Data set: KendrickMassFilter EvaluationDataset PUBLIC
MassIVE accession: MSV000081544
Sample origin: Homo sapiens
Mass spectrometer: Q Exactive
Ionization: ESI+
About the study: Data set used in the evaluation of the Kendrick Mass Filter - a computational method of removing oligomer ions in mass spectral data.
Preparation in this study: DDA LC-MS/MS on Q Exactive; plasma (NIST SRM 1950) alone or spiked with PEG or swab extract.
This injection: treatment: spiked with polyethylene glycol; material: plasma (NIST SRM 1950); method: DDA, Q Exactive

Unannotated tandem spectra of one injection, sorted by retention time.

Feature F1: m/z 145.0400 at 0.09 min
m/z 84.960; RelativeIntensity 639 / m/z 97.008; RelativeIntensity 80 / m/z 102.970; RelativeIntensity 185 /
m/z 120.981; RelativeIntensity 81 / m/z 121.966; RelativeIntensity 92 / m/z 122.019; RelativeIntensity 999

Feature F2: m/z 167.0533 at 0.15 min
m/z 84.960; RelativeIntensity 999 / m/z 102.970; RelativeIntensity 232 / m/z 120.981; RelativeIntensity 131 /
m/z 142.967; RelativeIntensity 51 / m/z 143.997; RelativeIntensity 54 / m/z 167.053; RelativeIntensity 103

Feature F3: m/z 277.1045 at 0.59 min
m/z 84.960; RelativeIntensity 26 / m/z 103.064; RelativeIntensity 23 / m/z 166.918; RelativeIntensity 22 /
m/z 213.923; RelativeIntensity 42 / m/z 235.168; RelativeIntensity 28 / m/z 259.115; RelativeIntensity 515 /
m/z 277.102; RelativeIntensity 999

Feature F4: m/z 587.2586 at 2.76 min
m/z 119.002; RelativeIntensity 45 / m/z 163.028; RelativeIntensity 171 / m/z 181.038; RelativeIntensity 58 /
m/z 189.043; RelativeIntensity 121 / m/z 207.054; RelativeIntensity 350 / m/z 233.070; RelativeIntensity 521 /
m/z 251.081; RelativeIntensity 279 / m/z 259.086; RelativeIntensity 63 / m/z 277.095; RelativeIntensity 433 /
m/z 303.111; RelativeIntensity 86 / m/z 321.122; RelativeIntensity 168 / m/z 347.137; RelativeIntensity 71 /
m/z 365.149; RelativeIntensity 56 / m/z 409.175; RelativeIntensity 45 / m/z 453.201; RelativeIntensity 52 /
m/z 497.228; RelativeIntensity 101 / m/z 541.254; RelativeIntensity 999 / m/z 542.257; RelativeIntensity 141

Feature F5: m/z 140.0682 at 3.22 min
m/z 56.965; RelativeIntensity 698 / m/z 74.097; RelativeIntensity 643 / m/z 97.992; RelativeIntensity 46 /
m/z 98.984; RelativeIntensity 32 / m/z 114.089; RelativeIntensity 49 / m/z 116.002; RelativeIntensity 33 /
m/z 116.965; RelativeIntensity 122 / m/z 116.972; RelativeIntensity 56 / m/z 140.068; RelativeIntensity 999

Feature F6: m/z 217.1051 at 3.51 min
m/z 80.948; RelativeIntensity 55 / m/z 91.929; RelativeIntensity 62 / m/z 128.951; RelativeIntensity 96 /
m/z 161.048; RelativeIntensity 115 / m/z 170.053; RelativeIntensity 83 / m/z 176.972; RelativeIntensity 133 /
m/z 181.176; RelativeIntensity 59 / m/z 193.029; RelativeIntensity 115 / m/z 194.982; RelativeIntensity 91 /
m/z 217.105; RelativeIntensity 999

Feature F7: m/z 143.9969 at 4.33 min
m/z 56.965; RelativeIntensity 101 / m/z 70.013; RelativeIntensity 120 / m/z 79.018; RelativeIntensity 999 /
m/z 84.960; RelativeIntensity 135 / m/z 88.023; RelativeIntensity 671 / m/z 121.966; RelativeIntensity 106 /
m/z 122.019; RelativeIntensity 83

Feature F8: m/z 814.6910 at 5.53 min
m/z 86.097; RelativeIntensity 114 / m/z 125.000; RelativeIntensity 55 / m/z 184.073; RelativeIntensity 999 /
m/z 185.077; RelativeIntensity 114

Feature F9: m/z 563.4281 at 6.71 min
m/z 65.949; RelativeIntensity 49 / m/z 104.107; RelativeIntensity 118 / m/z 141.982; RelativeIntensity 53 /
m/z 152.050; RelativeIntensity 55 / m/z 339.250; RelativeIntensity 999 / m/z 340.255; RelativeIntensity 75

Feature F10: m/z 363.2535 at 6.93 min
m/z 54.080; RelativeIntensity 40 / m/z 57.070; RelativeIntensity 999 / m/z 90.977; RelativeIntensity 374 /
m/z 91.929; RelativeIntensity 110 / m/z 115.075; RelativeIntensity 43 / m/z 136.899; RelativeIntensity 45 /
m/z 149.023; RelativeIntensity 837 / m/z 158.964; RelativeIntensity 62 / m/z 184.075; RelativeIntensity 48 /
m/z 223.223; RelativeIntensity 48 / m/z 264.721; RelativeIntensity 43 / m/z 301.727; RelativeIntensity 47 /
m/z 309.850; RelativeIntensity 48

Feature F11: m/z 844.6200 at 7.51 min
m/z 86.097; RelativeIntensity 263 / m/z 146.982; RelativeIntensity 187 / m/z 184.073; RelativeIntensity 999

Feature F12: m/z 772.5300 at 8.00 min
m/z 86.097; RelativeIntensity 71 / m/z 120.966; RelativeIntensity 188 / m/z 164.009; RelativeIntensity 159 /
m/z 184.074; RelativeIntensity 999 / m/z 733.946; RelativeIntensity 42

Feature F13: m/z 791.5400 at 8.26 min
m/z 71.086; RelativeIntensity 41 / m/z 81.070; RelativeIntensity 41 / m/z 86.097; RelativeIntensity 185 /
m/z 93.070; RelativeIntensity 40 / m/z 120.966; RelativeIntensity 231 / m/z 125.000; RelativeIntensity 49 /
m/z 146.981; RelativeIntensity 67 / m/z 164.008; RelativeIntensity 189 / m/z 184.073; RelativeIntensity 999 /
m/z 185.077; RelativeIntensity 246 / m/z 186.079; RelativeIntensity 93 / m/z 316.250; RelativeIntensity 45 /
m/z 511.499; RelativeIntensity 49 / m/z 666.888; RelativeIntensity 55

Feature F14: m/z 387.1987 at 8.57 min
m/z 55.080; RelativeIntensity 54 / m/z 56.018; RelativeIntensity 61 / m/z 89.060; RelativeIntensity 153 /
m/z 112.988; RelativeIntensity 68 / m/z 133.086; RelativeIntensity 103 / m/z 232.035; RelativeIntensity 67 /
m/z 233.965; RelativeIntensity 60 / m/z 341.199; RelativeIntensity 74 / m/z 387.200; RelativeIntensity 999

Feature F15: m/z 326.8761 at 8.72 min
m/z 56.946; RelativeIntensity 49 / m/z 64.013; RelativeIntensity 50 / m/z 89.060; RelativeIntensity 130 /
m/z 90.977; RelativeIntensity 999 / m/z 105.003; RelativeIntensity 210

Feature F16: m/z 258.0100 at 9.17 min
m/z 87.977; RelativeIntensity 999 / m/z 104.008; RelativeIntensity 721 / m/z 147.015; RelativeIntensity 82 /
m/z 166.876; RelativeIntensity 62 / m/z 190.020; RelativeIntensity 108

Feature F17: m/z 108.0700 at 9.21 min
m/z 66.034; RelativeIntensity 140 / m/z 67.029; RelativeIntensity 55 / m/z 67.042; RelativeIntensity 169 /
m/z 68.050; RelativeIntensity 109 / m/z 80.050; RelativeIntensity 93 / m/z 81.057; RelativeIntensity 112 /
m/z 93.045; RelativeIntensity 110 / m/z 108.068; RelativeIntensity 999

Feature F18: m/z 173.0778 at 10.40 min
m/z 130.061; RelativeIntensity 999 / m/z 131.065; RelativeIntensity 50 / m/z 173.079; RelativeIntensity 666

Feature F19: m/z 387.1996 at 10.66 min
m/z 76.996; RelativeIntensity 46 / m/z 89.060; RelativeIntensity 232 / m/z 183.224; RelativeIntensity 54 /
m/z 341.194; RelativeIntensity 129 / m/z 387.200; RelativeIntensity 999

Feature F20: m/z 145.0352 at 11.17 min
m/z 62.929; RelativeIntensity 47 / m/z 84.960; RelativeIntensity 704 / m/z 97.008; RelativeIntensity 90 /
m/z 102.970; RelativeIntensity 175 / m/z 120.981; RelativeIntensity 106 / m/z 121.966; RelativeIntensity 242 /
m/z 122.019; RelativeIntensity 999

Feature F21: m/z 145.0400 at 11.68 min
m/z 84.960; RelativeIntensity 820 / m/z 97.008; RelativeIntensity 77 / m/z 102.970; RelativeIntensity 212 /
m/z 120.981; RelativeIntensity 115 / m/z 121.966; RelativeIntensity 107 / m/z 122.019; RelativeIntensity 999

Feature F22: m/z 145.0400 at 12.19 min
m/z 84.960; RelativeIntensity 735 / m/z 97.008; RelativeIntensity 86 / m/z 102.970; RelativeIntensity 204 /
m/z 120.981; RelativeIntensity 119 / m/z 121.966; RelativeIntensity 79 / m/z 122.019; RelativeIntensity 999
